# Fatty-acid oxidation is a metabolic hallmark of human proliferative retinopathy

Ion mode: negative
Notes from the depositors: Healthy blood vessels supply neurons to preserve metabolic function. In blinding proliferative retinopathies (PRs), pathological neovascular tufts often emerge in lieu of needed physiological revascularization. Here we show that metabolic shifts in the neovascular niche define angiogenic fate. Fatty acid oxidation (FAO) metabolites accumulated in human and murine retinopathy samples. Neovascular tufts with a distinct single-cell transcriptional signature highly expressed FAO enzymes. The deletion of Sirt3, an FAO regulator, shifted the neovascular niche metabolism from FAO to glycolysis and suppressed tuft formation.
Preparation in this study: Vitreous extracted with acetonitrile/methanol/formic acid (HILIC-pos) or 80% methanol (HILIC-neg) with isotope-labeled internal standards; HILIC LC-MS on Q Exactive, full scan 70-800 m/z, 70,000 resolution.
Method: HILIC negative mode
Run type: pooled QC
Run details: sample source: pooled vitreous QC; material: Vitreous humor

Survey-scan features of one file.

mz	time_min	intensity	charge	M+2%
99.020	0.34	4.2e5	-	-
101.036	0.34	1.4e5	-	-
274.060	0.35	3.3e5	-	-
100.934	0.36	6.3e5	-	-
96.009	0.36	2.0e5	-	-
115.997	0.36	1.4e5	-	-
249.970	0.36	1.3e5	-	-
89.024	0.36	8.8e5	-	-
148.989	0.36	2.6e5	-	-
110.000	0.36	1.4e5	-	-
117.001	0.36	1.3e5	-	-
163.113	0.36	2.1e5	-	-
194.940	0.36	1.9e5	-	-
141.001	0.36	1.9e5	-	-
170.971	0.36	1.5e5	-	-
78.967	0.36	1.3e5	-	-
119.017	0.37	8.9e5	-	-
283.264	0.37	4.2e5	-	-
175.051	0.37	1.6e5	-	-
134.973	0.37	2.0e5	-	-
89.024	0.38	1.1e6	-	-
100.934	0.39	9.9e5	-	-
130.944	0.39	3.6e5	-	-
175.037	0.39	2.0e5	-	-
116.929	0.40	1.9e5	-	-
101.934	0.41	1.5e5	-	-
175.051	0.41	2.3e5	-	-
212.065	0.42	9.1e5	-	-
175.035	0.43	2.2e5	-	-
171.139	0.43	1.5e5	-	-
299.063	0.43	6.5e5	-	-
155.002	0.43	3.2e5	-	-
233.047	0.43	2.1e5	-	-
190.992	0.43	1.6e5	-	-
124.012	0.43	1.5e5	-	-
156.013	0.44	1.6e6	-	-
110.993	0.44	3.9e5	-	-
89.024	0.44	1.3e6	-	-
287.044	0.44	1.7e5	-	-
85.027	0.44	1.6e5	-	-
433.297	0.44	1.5e5	-	-
109.996	0.46	5.1e5	-	-
190.999	0.46	1.7e5	-	-
176.984	0.46	6.2e5	-	-
78.967	0.47	1.4e5	-	-
116.072	0.47	1.9e5	-	-
212.061	0.48	4.1e5	-	-
89.025	0.49	1.0e6	-	-
212.092	0.49	2.0e5	-	-
177.040	0.50	1.1e6	-	-
89.024	0.50	1.3e6	-	-
175.051	0.50	2.4e5	-	-
142.020	0.51	5.2e5	-	-
113.022	0.52	7.0e5	-	-
155.002	0.52	3.9e5	-	-
110.993	0.52	3.3e5	-	-
202.986	0.52	2.6e5	-	-
312.987	0.52	1.7e5	-	-
100.934	0.56	8.8e5	-	-
345.014	0.57	2.5e5	-	-
89.024	0.57	1.4e6	-	-
113.023	0.58	5.6e5	-	-
254.961	0.58	2.5e5	-	-
89.024	0.58	1.2e6	-	-
212.061	0.62	2.9e5	-	-
173.958	0.63	9.7e5	-	-
169.963	0.63	2.5e5	-	-
176.976	0.63	1.9e5	-	-
110.993	0.64	3.5e5	-	-
141.001	0.64	1.8e5	-	-
212.060	0.64	2.6e5	-	-
182.979	0.64	2.5e5	-	-
115.921	0.65	2.0e5	-	-
89.024	0.65	1.4e6	-	-
276.943	0.65	1.4e5	-	-
175.051	0.67	2.3e5	-	-
212.092	0.67	1.7e5	-	-
142.020	0.67	4.8e5	-	-
212.065	0.68	9.6e5	-	-
175.036	0.68	2.8e5	-	-
127.001	0.68	4.0e5	-	-
177.040	0.69	1.2e6	-	-
201.989	0.69	4.1e5	-	-
198.966	0.70	2.4e5	-	-
141.001	0.70	1.7e5	-	-
174.962	0.70	1.7e5	-	-
119.017	0.71	9.1e5	-	-
267.036	0.71	7.0e5	-	-
91.985	0.71	1.6e5	-	-
170.960	0.72	1.7e5	-	-
96.977	0.72	1.5e5	-	-
156.944	0.73	2.9e5	-	-
141.001	0.73	1.5e5	-	-
212.055	0.73	1.4e5	-	-
89.024	0.74	1.5e6	-	-
187.973	0.74	1.2e6	-	-
110.993	0.74	3.8e5	-	-
175.037	0.74	2.8e5	-	-
246.995	0.74	1.7e5	-	-
188.977	0.77	2.0e5	-	-
141.001	0.77	1.6e5	-	-
77.970	0.77	1.9e5	-	-
156.013	0.78	9.6e5	-	-
187.977	0.78	1.7e5	-	-
100.934	0.78	9.3e5	-	-
78.967	0.79	1.3e5	-	-
177.040	0.79	1.2e6	-	-
212.061	0.79	3.5e5	-	-
175.051	0.79	2.4e5	-	-
196.994	0.79	2.3e5	-	-
232.925	0.80	9.4e5	-	-
100.934	0.80	8.5e5	-	-
155.947	0.80	4.2e5	-	-
211.010	0.80	1.8e5	-	-
247.062	0.80	1.8e5	-	-
292.891	0.80	1.5e5	-	-
141.001	0.82	1.4e5	-	-
89.024	0.83	1.4e6	-	-
407.281	0.84	1.3e5	-	-
285.047	0.84	1.7e6	-	-
246.940	0.84	7.1e5	-	-
330.998	0.87	2.2e5	-	-
253.021	0.88	1.1e6	-	-
188.971	0.88	8.9e5	-	-
174.955	0.88	6.8e5	-	-
215.005	0.88	2.6e5	-	-
78.967	0.88	1.4e5	-	-
177.040	0.88	1.1e6	-	-
212.092	0.88	2.0e5	-	-
257.070	0.88	1.5e5	-	-
212.083	0.89	7.2e5	-	-
110.993	0.90	3.5e5	-	-
175.051	0.90	2.4e5	-	-
233.924	0.91	1.6e5	-	-
260.956	0.91	2.5e5	-	-
208.935	0.91	2.3e5	-	-
77.970	0.91	1.8e5	-	-
286.046	0.92	2.0e5	-	-
89.025	0.93	1.5e6	-	-
177.040	0.93	1.1e6	-	-
365.110	0.93	1.8e5	-	-
695.316	0.94	1.2e6	1	11
89.025	0.95	1.3e6	-	-
447.135	0.96	2.9e5	1	-
91.022	0.96	8.4e5	-	-
564.346	0.96	1.6e5	-	-
166.041	0.97	3.4e5	-	-
149.010	0.97	2.2e5	-	-
99.045	0.97	1.6e5	-	-
157.123	0.99	3.9e5	-	-
315.075	0.99	3.8e5	1	-
314.078	0.99	5.3e5	-	-
373.046	0.99	2.9e5	-	-
371.066	0.99	2.8e5	-	-
298.047	0.99	2.2e5	-	-
221.155	0.99	1.7e5	-	-
212.095	0.99	1.3e5	-	-
367.213	1.00	3.9e5	-	-
417.323	1.00	1.7e5	-	-
325.203	1.00	1.5e5	-	-
224.028	1.00	7.7e5	-	-
299.027	1.00	4.9e5	-	-
299.044	1.00	1.7e5	-	-
297.047	1.01	1.1e6	-	-
415.234	1.01	1.4e5	-	-
311.223	1.01	1.3e5	-	-
357.192	1.01	1.7e5	-	-
431.229	1.01	1.4e5	-	-
205.054	1.01	2.2e5	-	-
253.075	1.01	1.6e5	-	-
445.281	1.01	1.5e5	-	-
371.208	1.01	1.4e5	-	-
389.291	1.01	1.3e5	-	-
289.073	1.01	1.3e5	-	-
208.069	1.02	6.1e5	-	-
157.033	1.02	2.0e5	-	-
267.124	1.02	1.8e5	-	-
209.074	1.02	1.7e5	-	-
267.091	1.02	1.7e5	-	-
299.117	1.02	3.9e5	-	-
293.176	1.03	1.6e5	-	-
221.085	1.03	1.5e5	-	-
169.087	1.03	1.7e5	-	-
78.967	1.03	1.3e5	-	-
285.101	1.04	1.2e6	-	-
208.073	1.04	9.9e5	-	-
271.085	1.04	7.1e5	1	-
113.061	1.04	4.6e5	-	-
205.160	1.04	3.2e5	-	-
351.094	1.04	2.9e5	-	-
299.150	1.04	2.4e5	-	-
315.145	1.04	2.2e5	-	-
253.108	1.04	2.1e5	-	-
255.124	1.04	1.7e5	-	-
343.213	1.04	1.3e5	-	-
174.059	1.04	1.8e5	-	-
313.130	1.04	1.7e5	-	-
225.114	1.04	1.7e5	-	-
331.177	1.04	1.7e5	-	-
511.349	1.05	3.7e5	1	-
241.108	1.05	3.1e5	-	-
194.053	1.05	2.6e5	-	-
459.210	1.05	2.1e5	-	-
259.155	1.05	1.9e5	-	-
195.103	1.05	1.8e5	-	-
301.130	1.05	1.7e5	-	-
306.100	1.05	1.6e5	-	-
383.120	1.05	1.6e5	-	-
291.102	1.05	1.3e5	-	-
327.182	1.05	1.3e5	-	-
96.977	1.05	1.3e5	-	-
527.345	1.05	7.8e5	1	-
514.325	1.05	7.1e5	1	-
487.306	1.05	6.3e5	1	32
271.119	1.05	5.8e5	1	-
155.072	1.05	5.6e5	-	-
471.193	1.05	5.4e5	1	63
177.047	1.05	3.7e5	-	-
257.046	1.05	3.3e5	-	-
457.213	1.05	2.9e5	-	-
241.039	1.05	2.6e5	-	-
407.281	1.05	2.2e5	-	-
285.135	1.05	2.1e5	-	-
373.187	1.05	1.9e5	-	-
327.145	1.05	1.8e5	-	-
417.250	1.05	1.6e5	-	-
167.071	1.05	1.6e5	-	-
375.203	1.05	1.5e5	-	-
530.175	1.05	1.5e5	-	-
371.172	1.05	1.5e5	-	-
257.139	1.05	1.5e5	-	-
390.255	1.05	1.5e5	-	-
301.166	1.05	1.5e5	-	-
413.197	1.05	1.3e5	-	-
87.045	1.05	1.3e5	-	-
403.198	1.05	1.3e5	-	-
283.155	1.05	1.3e5	-	-
391.198	1.05	1.3e5	-	-
99.045	1.05	7.2e5	-	-
99.006	1.05	4.4e5	-	-
317.161	1.05	3.3e5	1	-
242.176	1.05	2.5e5	-	-
387.203	1.05	2.3e5	-	-
111.045	1.05	2.2e5	-	-
239.092	1.05	2.2e5	-	-
223.020	1.05	1.9e5	-	-
220.065	1.05	1.8e5	-	-
143.071	1.05	1.7e5	-	-
153.092	1.05	1.6e5	-	-
259.119	1.05	1.5e5	-	-
239.129	1.05	1.4e5	-	-
287.188	1.05	1.3e5	-	-
433.297	1.06	3.7e5	-	-
97.066	1.06	2.7e5	-	-
474.222	1.06	2.7e5	1	-
445.200	1.06	1.5e5	-	-
262.231	1.06	1.5e5	-	-
359.171	1.06	1.5e5	-	-
414.255	1.06	1.4e5	-	-
95.050	1.06	1.4e5	-	-
192.070	1.06	1.9e5	-	-
343.177	1.06	1.5e5	-	-
201.026	1.06	1.4e5	-	-
217.003	1.07	4.0e5	-	-
473.218	1.07	9.2e5	-	-
507.169	1.07	8.5e5	-	-
416.270	1.07	3.1e5	-	-
211.065	1.07	2.7e5	-	-
405.250	1.07	2.0e5	-	-
309.171	1.07	1.7e5	-	-
151.077	1.07	1.6e5	-	-
243.124	1.07	1.4e5	-	-
113.022	1.08	8.2e5	-	-
509.166	1.08	8.1e5	1	-
185.082	1.08	4.8e5	-	-
329.161	1.08	3.8e5	-	-
175.035	1.08	2.9e5	-	-
453.226	1.08	2.5e5	-	-
137.061	1.08	1.8e5	-	-
97.029	1.08	1.6e5	-	-
305.097	1.08	1.1e6	-	-
271.166	1.08	7.5e5	-	-
145.014	1.08	3.9e5	-	-
130.087	1.08	1.7e5	-	-
349.187	1.08	1.3e5	-	-
226.158	1.09	1.7e5	-	-
494.302	1.09	1.6e5	-	-
139.077	1.09	1.9e5	-	-
339.233	1.10	7.2e5	-	-
191.069	1.10	5.3e5	-	-
508.172	1.10	2.3e5	-	-
333.156	1.10	1.9e5	-	-
143.021	1.10	1.5e5	-	-
201.113	1.10	1.4e5	-	-
201.077	1.10	4.9e5	-	-
257.103	1.10	3.1e5	-	-
345.156	1.10	2.1e5	-	-
171.139	1.10	1.6e5	-	-
347.172	1.10	1.5e5	-	-
199.098	1.10	1.4e5	-	-
377.219	1.10	1.3e5	-	-
199.171	1.11	2.2e5	-	-
331.140	1.11	2.1e5	-	-
215.093	1.11	2.0e5	-	-
116.973	1.11	1.3e5	-	-
273.134	1.11	2.5e5	-	-
263.135	1.11	1.5e5	-	-
256.236	1.11	1.4e5	-	-
136.991	1.11	1.3e5	-	-
511.162	1.12	2.4e5	-	-
566.153	1.12	2.1e5	-	-
568.150	1.12	2.0e5	-	-
232.979	1.12	2.9e5	-	-
199.109	1.12	2.4e5	-	-
212.061	1.12	2.1e5	-	-
71.014	1.12	1.7e5	-	-
89.024	1.13	1.6e6	-	-
211.084	1.13	5.7e5	-	-
287.114	1.13	3.2e5	-	-
175.051	1.13	2.1e5	-	-
451.179	1.13	1.7e5	-	-
90.986	1.14	1.4e6	-	-
129.019	1.14	7.6e5	-	-
112.052	1.14	1.2e6	-	-
267.114	1.14	2.3e5	-	-
274.060	1.14	1.4e5	-	-
231.088	1.15	1.7e5	-	-
451.214	1.15	3.5e5	1	-
123.020	1.15	1.8e5	-	-
129.056	1.15	1.8e5	-	-
450.176	1.16	6.6e5	-	-
87.009	1.16	4.7e5	-	-
361.182	1.16	4.6e5	1	-
83.014	1.16	2.4e5	-	-
159.066	1.16	1.9e5	-	-
181.010	1.16	1.7e5	-	-
289.129	1.16	1.7e5	-	-
179.012	1.16	1.7e5	-	-
145.051	1.16	1.5e5	-	-
142.026	1.16	1.5e5	-	-
217.108	1.16	4.7e5	-	-
130.944	1.16	4.7e5	-	-
275.150	1.16	4.4e5	1	-
175.051	1.16	2.1e5	-	-
367.265	1.16	1.6e5	-	-
297.135	1.16	1.6e5	-	-
291.145	1.16	1.4e5	-	-
343.140	1.16	1.4e5	-	-
187.098	1.16	1.3e5	-	-
112.015	1.17	8.1e5	-	-
239.033	1.17	6.1e5	-	-
115.004	1.17	5.6e5	-	-
261.138	1.17	4.1e5	-	-
146.025	1.17	2.4e5	-	-
167.020	1.17	1.6e5	-	-
143.108	1.17	1.5e5	-	-
116.072	1.17	2.2e5	-	-
138.031	1.17	2.0e5	-	-
233.103	1.17	1.4e5	-	-
90.986	1.17	1.6e6	-	-
149.001	1.17	1.0e6	-	-
248.174	1.17	3.7e5	-	-
127.040	1.17	2.6e5	-	-
194.989	1.17	2.0e5	-	-
340.237	1.17	1.9e5	-	-
156.042	1.17	1.9e5	-	-
98.025	1.17	1.3e5	-	-
177.040	1.18	1.5e6	-	-
186.052	1.18	1.3e6	1	-
112.015	1.18	8.3e5	-	-
255.010	1.18	4.3e5	-	-
83.014	1.18	2.9e5	-	-
169.018	1.18	2.4e5	-	-
164.978	1.18	5.3e5	-	-
246.073	1.18	2.3e5	-	-
159.078	1.18	1.7e5	-	-
175.025	1.18	1.6e5	-	-
115.004	1.20	6.1e5	-	-
168.042	1.20	3.2e5	-	-
256.989	1.20	2.5e5	-	-
100.934	1.21	1.0e6	-	-
211.073	1.21	1.5e5	-	-
155.046	1.21	1.5e5	-	-
175.061	1.21	2.7e5	-	-
105.989	1.21	1.5e5	-	-
142.999	1.21	1.4e5	-	-
115.004	1.22	6.5e5	-	-
71.014	1.22	4.7e5	-	-
175.035	1.22	1.9e5	-	-
249.038	1.22	2.8e5	-	-
204.971	1.23	1.5e5	-	-
113.036	1.23	1.3e5	-	-
110.993	1.24	3.7e5	-	-
115.004	1.24	9.0e5	-	-
453.157	1.24	5.0e5	1	-
152.055	1.24	2.8e5	-	-
148.041	1.24	2.6e5	-	-
142.026	1.24	1.6e5	-	-
78.967	1.24	1.5e5	-	-
117.019	1.25	2.7e5	-	-
